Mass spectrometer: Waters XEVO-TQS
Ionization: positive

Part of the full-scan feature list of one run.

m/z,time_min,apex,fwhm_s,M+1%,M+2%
319.135,2.76,1.9e7,28,-,-
319.072,2.76,1.9e7,28,26,-
318.757,2.76,1.9e7,26,-,-
319.261,2.76,1.9e7,28,-,-
319.387,2.76,1.5e7,30,-,-
318.694,2.76,1.4e7,28,-,-
217.784,2.76,1.4e7,46,-,-
318.631,2.76,1.2e7,28,-,-
200.513,2.76,1.2e7,18,-,-
207.951,2.76,1.0e7,22,-,-
318.568,2.76,1.0e7,38,-,-
186.015,2.76,9.1e6,20,-,-
202.089,2.76,9.1e6,22,-,-
185.889,2.76,8.9e6,20,-,-
202.278,2.76,8.8e6,16,-,-
202.152,2.76,8.7e6,20,-,-
207.699,2.76,8.0e6,20,-,-
186.078,2.76,8.0e6,18,-,-
201.647,2.76,7.6e6,18,-,-
170.131,2.76,7.4e6,44,-,-
185.952,2.76,7.3e6,22,-,-
185.826,2.76,7.3e6,12,-,-
186.141,2.76,7.2e6,22,-,-
201.774,2.76,7.1e6,20,-,-
170.005,2.76,7.0e6,38,-,-
186.204,2.76,7.0e6,20,-,-
208.392,2.76,6.7e6,18,-,-
207.636,2.76,6.2e6,20,-,-
170.320,2.76,6.0e6,12,-,-
185.763,2.76,5.9e6,8,-,-
139.244,2.76,5.7e6,22,-,-
318.505,2.76,4.9e6,24,-,-
218.162,2.79,1.5e7,42,-,-
218.225,2.79,1.4e7,42,-,-
217.910,2.79,1.4e7,42,-,-
217.973,2.79,1.3e7,44,-,-
217.721,2.79,1.2e7,42,-,-
218.414,2.79,1.1e7,38,-,-
207.825,2.79,1.0e7,24,-,-
202.026,2.79,8.8e6,20,-,-
